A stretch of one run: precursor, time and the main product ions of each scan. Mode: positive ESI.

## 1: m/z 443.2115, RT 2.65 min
103.039 999
133.083 210
147.064 305
147.113 131
188.035 125
209.104 213
235.120 238
265.151 143
267.155 377
269.135 164
279.145 205
397.212 646
398.203 200
441.201 128

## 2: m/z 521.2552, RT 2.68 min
133.085 138
208.103 66
219.101 340
261.109 67
265.138 90
267.148 128
279.119 75
279.178 89
325.140 94
337.111 79
340.176 65
503.309 278
504.298 75
521.256 999

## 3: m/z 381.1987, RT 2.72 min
87.046 52
97.102 42
143.105 52
181.049 44
233.115 74
249.108 82
327.176 56
334.148 47
345.182 72
363.191 128
364.206 60
365.166 65
379.188 158
381.201 999

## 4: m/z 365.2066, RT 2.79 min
104.068 96
120.084 102
121.034 96
127.037 84
159.070 104
167.070 386
171.080 86
173.127 288
206.085 80
219.150 143
309.174 125
338.180 84
347.200 176
365.205 999

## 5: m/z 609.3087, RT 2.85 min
227.144 20
243.159 19
249.110 65
294.164 18
307.151 21
325.194 25
351.177 21
369.224 26
431.168 24
591.347 25
593.389 18
606.208 29
607.255 20
609.305 999

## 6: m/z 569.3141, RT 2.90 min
181.047 165
184.962 125
219.101 141
249.109 228
250.113 189
265.137 133
267.120 270
268.157 158
307.145 225
323.143 122
361.168 212
567.280 200
567.330 121
569.320 999

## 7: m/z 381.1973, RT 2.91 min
143.109 328
179.069 332
187.149 384
189.046 376
194.119 352
207.059 707
264.161 420
277.095 300
317.151 344
345.145 939
346.143 304
359.214 324
363.153 999
379.176 831

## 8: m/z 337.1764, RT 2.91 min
89.060 332
127.085 255
143.115 255
166.083 999
193.096 233
207.055 367
215.108 264
257.068 233
288.190 237
294.161 264
319.157 452
321.141 287
333.062 291
335.152 376

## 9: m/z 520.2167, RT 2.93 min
123.047 90
165.053 99
181.044 89
247.130 78
267.160 91
275.126 127
293.138 598
294.144 82
303.088 197
304.087 63
305.137 69
427.177 125
445.188 999
446.192 278

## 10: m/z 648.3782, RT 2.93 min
109.065 157
133.084 151
181.047 366
199.086 155
243.128 171
265.096 159
270.136 157
315.122 144
383.199 151
393.225 183
398.177 151
631.353 374
632.357 387
648.376 999

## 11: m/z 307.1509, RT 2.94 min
116.073 156
121.012 138
133.084 114
158.120 151
171.014 117
227.170 140
249.141 120
271.151 159
283.086 116
287.163 116
289.172 129
291.134 124
304.097 135
307.154 999

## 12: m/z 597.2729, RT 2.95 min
167.067 53
233.081 69
235.097 57
267.152 63
268.161 40
337.108 49
355.195 41
415.167 47
417.152 81
435.158 76
481.269 148
539.268 166
540.272 73
597.272 999

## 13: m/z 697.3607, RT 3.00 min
133.089 36
167.070 37
169.086 28
285.135 41
325.155 32
364.137 28
365.149 30
367.175 40
369.229 34
442.690 42
549.160 55
549.218 30
694.379 29
697.364 999

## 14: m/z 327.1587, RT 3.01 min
119.084 492
147.066 802
167.073 500
177.111 999
264.149 477
265.166 908
282.148 477
291.102 507
295.138 553
303.280 560
312.125 492
325.165 628
325.196 757
327.154 696

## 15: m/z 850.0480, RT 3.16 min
99.996 50
137.060 52
227.922 51
273.078 71
299.929 59
307.153 72
309.133 61
319.931 53
328.133 52
431.169 57
543.961 68
808.006 999
809.001 157
850.046 465

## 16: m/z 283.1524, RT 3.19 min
97.066 141
129.058 168
151.113 132
165.076 172
169.193 136
172.088 172
209.122 199
247.239 128
253.085 483
264.128 170
265.145 199
267.099 141
281.183 212
283.148 999

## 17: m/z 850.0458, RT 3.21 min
236.955 73
291.137 69
309.152 69
320.912 73
431.948 84
543.181 69
543.965 112
549.142 65
675.976 176
808.002 999
808.995 257
810.026 75
848.437 71
850.049 428

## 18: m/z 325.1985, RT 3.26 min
117.094 85
137.059 122
137.102 104
163.076 471
181.051 405
182.049 102
226.163 85
241.038 109
269.214 94
295.134 142
298.034 87
303.286 104
308.223 155
325.198 999

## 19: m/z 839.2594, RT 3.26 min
151.039 444
169.050 147
181.049 999
185.084 137
241.070 166
249.114 139
276.092 122
296.080 103
301.090 101
313.093 225
315.165 94
317.098 112
343.099 228
527.182 104

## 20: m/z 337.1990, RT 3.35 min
95.047 71
125.098 84
139.053 70
157.079 75
166.087 99
183.070 82
222.071 77
245.147 74
246.109 108
290.058 70
335.184 185
335.214 131
335.325 71
337.198 999

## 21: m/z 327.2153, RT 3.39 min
105.068 406
107.083 504
125.093 955
143.107 999
177.098 534
191.140 396
199.075 415
237.144 396
247.074 495
291.102 717
291.192 455
309.118 440
309.207 588
310.206 445

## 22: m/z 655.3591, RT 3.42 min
89.060 537
133.085 999
134.088 280
177.111 550
181.047 339
199.093 440
283.172 262
327.203 355
331.175 414
393.213 260
419.228 272
481.269 406
525.284 305
655.352 651

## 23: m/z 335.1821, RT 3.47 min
107.051 102
119.046 90
168.078 101
182.998 70
205.049 71
205.121 90
208.096 154
209.127 79
307.101 71
308.161 87
315.119 98
317.209 68
333.161 72
335.182 999

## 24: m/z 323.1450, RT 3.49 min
112.073 80
119.084 79
181.050 85
189.127 94
207.145 130
221.111 215
262.116 98
264.175 97
271.204 84
275.206 113
279.167 84
289.160 84
305.175 112
323.145 999

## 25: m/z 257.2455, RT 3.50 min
104.074 840
121.034 426
121.101 305
137.097 828
140.113 999
167.032 390
193.090 865
193.161 621
196.167 646
220.077 780
220.142 694
223.124 171
234.211 756
252.108 414

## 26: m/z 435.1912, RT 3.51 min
107.045 208
108.085 106
121.039 184
123.082 102
181.048 255
213.108 115
231.125 153
233.081 178
235.098 111
285.077 123
417.174 370
418.189 119
419.271 106
435.195 999

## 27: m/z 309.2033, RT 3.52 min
159.117 257
165.087 431
181.047 337
211.080 271
211.172 304
229.114 253
275.196 695
291.154 387
292.159 431
292.202 279
293.114 355
307.186 999
307.212 879
309.207 843

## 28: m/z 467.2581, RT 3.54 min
127.078 113
191.066 141
200.117 100
252.130 130
295.168 96
307.150 160
363.092 97
405.236 110
411.248 123
429.226 101
447.244 108
449.254 100
465.256 999
467.263 724

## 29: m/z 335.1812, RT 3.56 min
99.083 154
131.004 142
155.112 99
183.136 108
197.025 154
256.166 129
260.167 106
263.179 103
295.048 99
297.031 104
317.185 106
319.178 99
333.171 135
335.184 999

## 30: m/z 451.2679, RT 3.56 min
109.102 57
159.081 52
190.047 50
215.146 106
246.188 56
249.115 54
265.140 103
306.171 50
329.078 57
365.211 54
433.260 50
435.280 95
449.243 130
451.263 999

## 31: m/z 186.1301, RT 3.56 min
85.026 250
114.962 437
123.115 999
139.116 224
143.084 224
145.111 245
151.110 276
157.083 255
163.116 958
169.121 380
181.010 286
181.121 239
182.128 333
186.126 588

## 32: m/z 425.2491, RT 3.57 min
99.040 436
109.068 363
125.094 605
159.110 904
181.049 573
259.064 373
260.157 421
265.139 373
272.169 379
407.267 589
408.768 442
423.237 925
423.281 584
425.254 999

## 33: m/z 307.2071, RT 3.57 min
97.025 675
135.088 850
143.074 999
143.108 622
155.017 947
171.016 754
227.142 622
239.108 648
241.111 596
265.139 885
286.076 815
289.225 614
290.147 929
305.138 710

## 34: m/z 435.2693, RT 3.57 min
102.052 139
121.023 111
123.043 118
180.066 133
245.138 254
251.088 128
309.129 135
377.236 142
417.177 125
417.248 193
433.144 129
433.226 211
433.296 111
435.265 999

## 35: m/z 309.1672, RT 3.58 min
93.071 94
95.046 121
137.099 92
225.107 161
245.048 187
251.171 102
265.174 133
266.183 92
275.160 103
275.204 151
286.079 135
292.221 219
307.213 176
309.166 999

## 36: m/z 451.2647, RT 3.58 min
136.079 43
169.089 57
173.078 53
173.139 40
291.204 53
329.130 52
335.140 59
413.071 40
432.276 65
433.253 51
434.261 69
435.257 52
449.251 290
451.266 999

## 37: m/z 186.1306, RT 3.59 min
83.086 228
97.098 364
99.077 228
107.051 277
117.980 266
123.115 196
128.099 271
151.114 261
152.077 277
157.034 353
163.113 999
164.124 440
169.126 212
181.127 749

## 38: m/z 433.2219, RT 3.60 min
125.095 166
131.047 170
158.095 162
161.098 175
181.044 170
187.117 199
245.141 268
307.168 999
352.142 160
361.174 276
362.177 201
371.192 168
403.147 189
404.145 172

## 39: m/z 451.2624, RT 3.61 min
133.063 61
167.073 103
195.079 61
237.153 79
251.119 112
331.225 74
400.125 63
417.682 61
420.172 61
433.256 127
435.234 72
449.216 100
449.258 310
451.260 999

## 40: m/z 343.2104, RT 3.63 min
105.031 385
111.084 442
137.060 999
143.110 552
147.110 395
163.074 994
165.130 526
166.061 390
167.106 702
169.088 744
181.052 520
291.203 515
311.134 401
323.180 702

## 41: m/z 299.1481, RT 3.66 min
95.080 76
99.044 104
107.046 110
123.048 89
182.058 81
184.072 76
211.072 95
257.246 203
258.260 115
275.252 107
279.110 84
283.154 113
297.145 254
299.146 999

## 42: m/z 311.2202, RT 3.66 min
107.084 538
123.076 449
137.103 449
167.078 474
219.139 423
220.135 455
235.073 594
246.125 999
275.164 708
275.196 449
292.226 506
293.221 670
294.206 493
295.191 531

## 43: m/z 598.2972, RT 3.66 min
153.057 108
165.089 98
167.067 82
172.095 75
179.081 76
184.073 999
197.043 76
242.093 84
278.170 75
281.131 100
521.179 83
595.280 119
595.355 97
598.298 358

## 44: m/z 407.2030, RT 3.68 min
174.090 48
249.109 105
251.123 182
252.130 86
253.128 51
265.138 59
279.117 43
289.183 62
296.151 49
355.232 50
388.218 46
391.248 49
405.188 125
407.201 999

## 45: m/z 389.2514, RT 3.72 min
167.074 90
183.073 72
189.111 75
195.089 80
203.071 81
227.132 102
231.078 93
274.183 67
283.179 66
295.100 100
337.104 162
357.129 70
371.155 130
389.249 999

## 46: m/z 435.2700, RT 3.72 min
153.089 109
235.102 96
247.199 92
332.125 88
335.176 103
349.184 89
356.172 88
393.235 90
415.180 91
417.221 139
417.254 125
433.226 132
433.306 220
435.264 999

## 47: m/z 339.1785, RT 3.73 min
121.025 101
127.076 108
163.149 106
188.078 133
245.179 102
265.188 135
266.151 111
267.159 120
283.175 126
299.099 135
320.190 169
323.195 111
337.109 340
337.198 999

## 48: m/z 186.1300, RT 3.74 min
107.089 215
111.078 170
116.969 83
126.090 161
153.055 134
161.945 146
163.116 999
163.910 60
164.114 221
181.126 188
186.128 221

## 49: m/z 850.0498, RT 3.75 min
161.055 74
221.139 72
247.122 64
336.232 62
343.113 71
357.132 68
411.940 71
563.974 114
655.970 82
675.970 79
808.006 999
809.002 214
809.991 67
850.040 469

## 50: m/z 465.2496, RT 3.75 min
113.110 141
139.077 93
173.025 94
213.109 91
221.172 100
237.106 89
245.118 93
251.122 117
285.090 88
315.111 94
447.262 93
449.265 95
463.235 283
465.252 999

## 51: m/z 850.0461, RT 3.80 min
169.098 54
173.093 58
297.146 61
299.925 55
301.176 56
451.959 72
543.950 82
563.965 56
655.977 57
675.981 183
695.986 101
808.001 999
809.005 240
850.041 419

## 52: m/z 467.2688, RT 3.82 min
93.066 59
107.084 68
121.041 70
135.082 69
135.119 61
174.098 59
225.145 77
277.097 58
405.275 58
447.252 59
449.249 129
465.205 83
465.253 270
467.273 999

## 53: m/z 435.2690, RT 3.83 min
81.028 150
152.076 178
223.094 126
243.119 193
274.982 126
375.210 133
377.187 142
399.200 130
401.239 121
416.256 126
417.230 133
418.233 176
433.246 379
435.273 999

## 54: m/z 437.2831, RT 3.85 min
95.045 47
134.036 46
156.077 51
177.130 61
184.072 59
250.182 47
266.030 47
269.043 59
375.215 51
379.224 52
419.254 93
435.235 275
435.272 301
437.285 999

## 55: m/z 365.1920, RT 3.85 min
99.043 280
131.078 143
156.083 170
168.069 155
173.114 155
209.118 157
246.173 231
261.040 167
267.153 140
304.180 150
307.099 172
349.193 389
363.172 278
365.190 999

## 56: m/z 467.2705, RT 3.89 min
121.040 59
135.083 51
139.053 78
140.070 78
201.129 51
251.128 104
267.156 76
351.173 81
409.227 60
449.273 84
450.260 82
465.206 60
465.253 217
467.272 999

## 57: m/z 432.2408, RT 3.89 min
99.082 180
143.089 225
167.069 383
233.077 247
235.102 267
241.076 205
241.140 247
245.126 213
258.115 250
278.067 240
304.123 398
335.160 252
414.234 307
432.239 999

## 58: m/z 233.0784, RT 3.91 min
117.069 181
173.141 128
191.131 126
193.121 113
197.841 31
215.144 69
233.075 999

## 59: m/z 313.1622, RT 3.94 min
107.047 182
107.086 201
111.118 198
149.056 198
173.120 171
176.985 169
195.123 161
210.082 171
225.087 201
235.072 241
237.067 169
253.267 171
295.193 279
313.164 999

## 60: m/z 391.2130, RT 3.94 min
157.100 253
159.070 263
167.041 266
171.100 299
187.135 224
193.127 273
213.112 233
245.135 253
253.115 217
307.195 312
355.218 463
373.223 825
389.195 999
389.388 250

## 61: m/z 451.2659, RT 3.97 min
110.072 81
121.038 96
139.050 164
210.115 68
223.129 66
225.107 108
251.160 76
293.141 60
309.166 64
335.183 128
415.247 79
433.260 120
449.249 387
451.269 999

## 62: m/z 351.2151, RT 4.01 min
95.081 101
164.118 100
169.092 94
175.072 240
175.112 101
176.074 90
176.096 107
190.090 114
249.149 126
297.177 116
306.218 104
333.210 96
349.201 475
351.212 999

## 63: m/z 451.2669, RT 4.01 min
105.077 54
121.039 57
189.117 64
251.159 73
271.092 58
299.167 63
308.155 55
317.171 60
335.182 180
375.209 66
431.253 69
433.255 111
449.249 339
451.266 999

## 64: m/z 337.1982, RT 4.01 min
125.053 38
162.034 53
210.074 41
229.089 40
229.113 51
243.142 41
253.142 55
264.082 49
300.154 46
319.190 119
320.232 47
335.176 48
335.215 235
337.196 999

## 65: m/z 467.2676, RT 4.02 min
121.039 60
177.085 37
251.124 282
267.153 39
293.134 54
293.203 36
316.094 27
331.184 29
351.183 30
393.241 28
449.263 244
450.269 51
465.252 67
467.267 999

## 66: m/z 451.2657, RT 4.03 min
121.064 45
165.099 42
261.122 40
265.133 43
267.154 41
280.157 49
335.181 213
393.221 64
407.240 40
432.215 42
433.249 54
434.253 62
449.250 215
451.266 999

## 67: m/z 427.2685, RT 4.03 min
111.085 174
127.071 179
149.094 258
155.104 251
167.052 161
167.116 156
183.141 168
186.054 197
188.085 165
229.152 168
293.171 181
325.192 163
425.249 202
427.267 999

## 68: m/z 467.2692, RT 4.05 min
121.039 110
181.123 62
233.117 79
243.125 40
251.128 153
291.156 45
293.130 60
293.209 61
309.161 48
448.250 41
449.268 316
450.269 61
465.256 210
467.273 999

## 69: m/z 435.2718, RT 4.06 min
95.048 34
145.063 34
175.099 39
177.050 34
189.113 55
209.083 62
213.009 33
231.120 71
245.138 87
269.191 40
319.160 35
401.216 66
433.256 134
435.272 999

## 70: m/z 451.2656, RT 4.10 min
209.074 39
251.127 50
252.140 34
275.162 34
291.153 35
309.163 159
335.181 104
336.190 41
349.185 36
351.214 37
377.192 39
393.230 49
449.247 154
451.266 999

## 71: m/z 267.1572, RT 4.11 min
93.072 72
123.082 111
141.090 70
161.089 98
166.085 80
167.107 69
210.112 78
229.012 121
242.998 72
247.153 70
249.149 78
250.972 72
251.199 70
267.155 999

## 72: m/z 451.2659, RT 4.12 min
126.097 42
139.050 61
207.068 45
251.122 101
291.164 91
309.167 185
335.184 91
336.189 83
393.220 51
395.226 45
405.256 56
433.228 55
449.250 354
451.268 999

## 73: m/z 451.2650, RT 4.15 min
112.071 42
176.129 48
238.099 61
249.144 48
251.123 133
259.132 46
261.105 45
291.158 89
309.164 125
349.192 53
393.215 53
433.264 100
449.253 360
451.266 999

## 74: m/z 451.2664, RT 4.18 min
85.071 51
127.081 58
179.113 50
183.099 55
251.125 94
291.159 85
309.164 73
335.187 51
377.187 56
393.227 79
433.259 59
433.281 62
449.251 475
451.264 999

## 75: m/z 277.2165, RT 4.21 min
105.067 151
109.101 188
130.047 130
171.115 128
176.151 148
187.155 181
189.084 173
191.084 188
196.135 163
209.082 133
221.119 198
231.209 171
233.133 156
277.219 999

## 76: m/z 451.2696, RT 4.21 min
113.061 60
123.049 67
209.082 59
251.127 75
279.162 60
291.154 61
313.201 64
335.189 81
346.214 59
433.221 67
433.278 89
449.253 374
449.282 192
451.266 999

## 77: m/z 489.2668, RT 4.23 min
113.097 607
131.045 623
133.096 592
165.092 960
176.127 575
183.101 719
236.059 583
261.098 703
275.137 600
286.139 600
315.216 615
350.221 560
453.250 815
487.259 999

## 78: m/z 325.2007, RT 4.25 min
95.083 624
99.042 605
127.075 644
158.073 538
165.092 691
165.119 624
208.100 538
245.204 672
273.179 739
285.277 960
292.043 807
293.110 615
302.106 605
309.169 999

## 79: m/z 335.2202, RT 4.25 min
137.066 460
143.107 484
151.108 507
167.067 658
184.075 468
197.076 563
201.123 563
236.094 658
291.178 507
299.202 507
333.177 999
333.202 967
333.243 492
335.216 722

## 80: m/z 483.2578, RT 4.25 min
89.060 248
123.041 262
167.068 259
179.102 345
180.101 338
254.226 298
266.144 248
267.155 270
307.216 302
394.225 392
419.247 280
481.240 999
481.278 837
483.256 783

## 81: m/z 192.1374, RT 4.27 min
105.062 999
119.050 840
133.075 883
135.045 579
140.879 261
151.076 999
161.061 753

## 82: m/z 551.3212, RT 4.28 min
134.110 297
184.072 234
193.118 247
230.129 256
260.154 247
265.140 247
288.012 234
309.170 291
367.209 417
407.238 398
435.240 367
548.290 341
549.306 999
549.353 326

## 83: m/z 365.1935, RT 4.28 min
143.085 368
147.072 327
153.085 379
159.109 310
167.072 999
179.070 402
228.141 379
243.104 333
251.167 402
327.226 368
347.185 396
347.218 953
347.308 425
363.216 936

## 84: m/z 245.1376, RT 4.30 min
97.099 206
125.096 94
173.113 70
176.000 88
183.062 57
189.114 142
201.038 62
216.130 72
217.143 86
243.031 128
245.142 999

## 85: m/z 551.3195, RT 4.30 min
233.119 424
245.139 589
277.183 417
309.167 439
335.187 494
337.098 768
337.207 619
363.178 359
435.230 351
505.316 417
548.263 362
548.368 443
549.262 402
549.309 999

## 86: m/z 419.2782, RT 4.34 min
121.065 399
137.087 368
175.079 388
191.066 404
195.032 383
195.143 435
208.045 326
247.193 331
290.180 404
334.140 336
417.150 502
417.191 357
417.222 999
417.283 383

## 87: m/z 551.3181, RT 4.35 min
184.069 140
199.097 107
208.137 113
221.136 137
253.147 112
279.163 127
293.216 110
349.197 137
499.324 128
531.307 166
549.188 107
549.271 315
549.307 351
551.323 999

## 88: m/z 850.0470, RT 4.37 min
207.067 93
209.084 89
219.087 67
233.139 66
245.936 95
246.922 84
366.977 67
483.263 89
544.960 65
675.991 121
808.000 999
808.989 150
810.006 101
850.047 290

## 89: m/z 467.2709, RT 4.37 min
93.069 190
125.095 356
166.095 175
183.108 396
193.115 228
223.131 208
250.108 185
261.046 203
267.159 253
294.173 193
325.165 188
465.202 215
465.252 937
467.269 999

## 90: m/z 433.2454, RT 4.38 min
97.027 488
107.081 425
117.067 580
147.118 494
161.029 476
167.077 442
205.158 419
227.131 895
239.074 459
245.145 476
293.210 419
415.233 752
417.253 660
431.234 999

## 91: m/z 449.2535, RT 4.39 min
154.088 130
165.097 135
182.134 154
215.143 129
255.082 177
261.106 169
287.202 134
306.227 141
333.195 165
335.188 138
351.209 166
447.229 281
447.260 196
449.255 999

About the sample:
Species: Homo sapiens
Instrument: maXis
Preparation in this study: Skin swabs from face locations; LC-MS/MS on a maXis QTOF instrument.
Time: end of washout, week 4
Treatment: no cleanser (washout, water only)
Material: facial skin swab
Study: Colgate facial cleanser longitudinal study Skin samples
